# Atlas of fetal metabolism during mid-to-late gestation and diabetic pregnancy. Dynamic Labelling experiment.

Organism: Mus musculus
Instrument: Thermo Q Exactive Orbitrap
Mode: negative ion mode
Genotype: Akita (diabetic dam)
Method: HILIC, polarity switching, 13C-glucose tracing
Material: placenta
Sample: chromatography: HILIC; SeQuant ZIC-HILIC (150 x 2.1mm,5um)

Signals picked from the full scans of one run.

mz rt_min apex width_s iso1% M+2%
169.0505 16.52 1.1e4 36 - -
200.9561 16.52 1.1e4 43 - -
116.0783 16.52 1.0e4 20 - -
240.0877 16.52 9.6e3 36 - -
436.8252 16.57 6.1e4 513 29 -
168.0765 16.57 1.2e4 23 - -
241.0832 16.57 1.1e4 66 - -
139.9740 16.57 9.2e3 20 - -
242.1031 16.68 1.2e4 190 - -
140.9848 16.68 1.1e4 83 - -
281.2477 16.68 1.1e4 30 - -
342.8719 16.68 9.9e3 33 - -
117.0542 16.74 1.2e4 176 - -
160.0614 16.74 1.1e4 33 - -
381.2016 16.74 1.1e4 99 - -
128.0703 16.74 9.5e3 17 - -
230.1036 16.85 1.0e4 92 - -
176.0564 16.85 1.0e4 13 - -
498.7991 16.90 1.6e4 298 - -
153.0654 16.90 1.3e4 46 - -
122.0709 16.90 1.1e4 36 - -
438.8234 16.90 1.1e4 43 - -
108.0382 16.96 1.2e4 66 - -
94.0033 16.96 1.2e4 33 - -
176.9278 16.96 9.0e3 26 - -
520.8077 17.01 2.1e4 402 - -
396.8332 17.01 1.2e4 56 - -
382.8637 17.07 1.3e4 53 - -
377.8407 17.12 1.4e4 129 - -
547.9533 17.12 1.2e4 165 - -
85.0393 17.12 1.1e4 69 - -
154.0495 17.12 9.1e3 26 - -
135.0379 17.18 1.1e4 59 - -
156.9069 17.23 3.1e4 76 - -
156.1015 17.23 1.2e4 29 - -
160.9086 17.23 1.1e4 20 - -
103.0386 17.23 1.0e4 49 - -
239.0586 17.23 9.6e3 36 - -
476.8175 17.28 3.1e4 409 - -
97.0280 17.28 1.2e4 109 - -
101.0342 17.28 9.5e3 56 - -
177.0907 17.34 1.0e4 36 - -
212.0564 17.40 1.2e4 29 - -
342.8716 17.40 1.2e4 43 - -
286.9110 17.45 4.2e4 76 - -
385.8594 17.45 1.6e4 245 - -
366.8499 17.45 1.4e4 49 - -
378.8556 17.45 1.1e4 23 - -
116.0783 17.45 1.1e4 23 - -
447.9945 17.45 1.1e4 27 - -
182.9872 17.50 1.2e4 63 - -
253.0846 17.50 1.0e4 36 - -
319.8978 17.50 9.9e3 23 - -
122.0345 17.56 1.2e5 63 - -
109.9406 17.56 1.7e4 339 - -
153.0906 17.56 1.1e4 53 - -
458.8505 17.56 1.0e4 82 - -
99.9243 17.56 9.5e3 53 - -
260.1282 17.56 9.5e3 20 - -
208.9334 17.62 1.0e5 72 - -
210.9303 17.62 4.1e4 69 - -
288.9081 17.62 2.1e4 69 - -
147.0291 17.62 1.8e4 89 - -
172.9912 17.62 1.1e4 275 - -
216.9331 17.62 9.8e3 43 - -
414.8436 17.67 8.9e4 493 - -
94.9824 17.67 2.1e4 86 - -
117.0543 17.67 8.8e3 33 - -
288.0695 17.89 1.1e4 49 - -
392.8619 17.95 1.0e5 457 - -
436.8680 17.95 1.5e4 374 - -
220.0828 17.95 1.4e4 32 - -
239.0586 17.95 1.3e4 23 - -
418.8581 17.95 1.2e4 49 - -
213.0881 17.95 1.2e4 36 - -
131.0699 17.95 1.2e4 23 - -
208.0967 18.00 1.1e4 102 - -
124.0059 18.06 2.0e5 13 - -
326.1865 18.06 2.8e4 507 - -
392.8333 18.06 2.2e4 500 - -
390.8868 18.11 1.2e4 65 - -
169.0506 18.11 1.2e4 30 - -
507.9608 18.11 1.1e4 56 - -
153.0655 18.17 3.1e4 49 - -
156.9551 18.17 2.2e4 131 - -
147.0294 18.17 1.9e4 33 - -
118.0495 18.17 1.2e4 79 - -
220.8861 18.22 2.0e4 19 - -
162.0770 18.22 1.5e4 26 - -
122.0709 18.22 1.3e4 39 - -
99.0073 18.22 1.2e4 26 - -
89.0130 18.22 1.2e4 46 - -
117.0543 18.22 1.2e4 49 - -
409.8967 18.27 1.7e4 128 - -
276.9429 18.27 1.7e4 167 - -
291.1990 18.27 1.5e4 502 - -
154.0495 18.27 1.5e4 75 - -
447.9944 18.27 1.4e4 26 - -
84.0189 18.27 1.1e4 69 - -
231.0050 18.27 1.1e4 85 - -
398.8398 18.32 1.2e4 29 - -
336.8666 18.38 1.2e5 513 - -
496.8346 18.38 2.4e4 413 - -
354.9200 18.38 1.6e4 324 - -
124.0137 18.38 1.2e4 19 - -
191.0184 18.43 1.7e5 291 - -
297.1519 18.43 3.9e4 668 - -
312.1711 18.43 3.4e4 593 - -
199.0057 18.43 2.4e4 639 - -
432.8542 18.43 1.6e4 453 - -
109.0281 18.43 1.4e4 85 - -
111.0073 18.49 4.6e4 314 - -
88.9866 18.49 2.4e4 131 - -
343.0621 18.49 1.7e4 131 - -
188.0452 18.49 1.0e4 26 - -
412.8610 18.54 1.4e4 230 - -
160.0615 18.54 1.1e4 29 - -
209.0668 18.60 1.4e4 20 - -
220.9475 18.60 1.2e4 36 - -
140.9848 18.60 1.2e4 82 - -
467.8669 18.60 1.1e4 29 - -
562.8547 18.65 2.9e4 88 - -
430.8171 18.65 1.8e4 401 - -
277.1833 18.65 1.7e4 648 - -
143.0448 18.65 1.4e4 75 - -
248.0785 18.65 1.3e4 174 - -
169.0504 18.65 1.2e4 23 - -
393.8612 18.71 2.3e4 420 - -
188.0340 18.76 4.2e4 694 - -
188.0923 18.76 1.1e4 49 - -
239.0585 18.76 1.1e4 23 - -
71.0124 18.76 9.9e3 16 - -
518.8159 18.81 1.4e4 85 - -
288.0693 18.81 1.2e4 29 - -
142.0495 18.87 1.2e4 69 - -
447.9944 18.93 1.3e4 33 - -
94.9946 18.93 1.2e4 49 - -
547.9534 18.98 1.7e4 85 - -
192.0401 18.98 1.2e4 43 - -
414.8565 18.98 1.2e4 33 - -
99.0074 18.98 1.1e4 36 - -
377.8408 18.98 1.1e4 36 - -
316.8817 19.04 2.9e4 436 - -
155.0699 19.04 1.5e4 706 - -
109.0281 19.04 1.3e4 33 - -
143.0347 19.04 1.2e4 23 - -
177.0907 19.04 1.1e4 26 - -
152.9848 19.04 1.0e4 33 - -
200.0927 19.09 1.7e4 419 - -
221.0668 19.09 1.3e4 88 - -
206.0670 19.09 1.2e4 43 - -
253.0843 19.09 1.2e4 33 - -
338.8632 19.09 1.2e4 33 - -
212.0564 19.09 1.1e4 26 - -
255.0989 19.15 1.3e4 26 - -
130.0495 19.15 1.2e4 42 - -
246.0986 19.15 1.2e4 26 - -
80.0103 19.15 1.2e4 52 - -
382.8638 19.20 1.3e4 88 - -
315.8841 19.25 4.3e4 453 - -
337.8659 19.25 2.2e4 486 - -
260.9280 19.25 1.1e4 20 - -
120.9950 19.36 1.5e4 75 - -
548.8270 19.36 1.2e4 16 - -
652.7583 19.42 1.7e4 242 - -
385.8593 19.42 1.4e4 108 - -
231.0050 19.42 1.2e4 32 - -
94.9823 19.47 2.4e4 75 - -
286.9109 19.47 2.3e4 85 - -
156.1015 19.47 1.3e4 29 - -
354.8770 19.53 9.0e4 503 - -
332.8953 19.53 4.4e4 463 - -
394.8584 19.53 1.3e4 177 - -
377.8405 19.63 1.5e4 29 - -
142.0494 19.63 1.3e4 33 - -
269.2113 19.63 1.3e4 65 - -
397.8361 19.63 1.2e4 36 - -
183.1013 19.69 1.2e4 105 - -
216.9331 19.69 1.2e4 46 - -
71.0124 19.69 1.1e4 45 - -
117.0193 19.75 1.6e4 26 - -
169.0505 19.75 1.3e4 75 - -
414.8564 19.80 1.4e4 78 - -
210.9303 19.85 3.0e4 85 - -
181.0605 19.91 1.3e4 49 - -
93.0444 19.91 1.2e4 26 - -
156.9550 19.96 2.1e4 20 - -
246.0986 19.96 1.6e4 46 - -
200.9561 19.96 1.5e4 223 - -
498.7988 19.96 1.4e4 59 - -
338.8633 19.96 1.3e4 26 - -
208.9333 20.02 6.0e4 95 - -
220.9475 20.02 1.1e4 33 - -
288.9079 20.02 1.1e4 26 - -
141.0542 20.07 1.3e4 105 - -
125.0593 20.07 1.3e4 23 - -
258.0984 20.12 1.2e4 33 - -
108.0382 20.18 1.4e4 124 - -
198.9986 20.18 1.3e4 32 - -
156.9547 20.23 1.6e4 26 - -
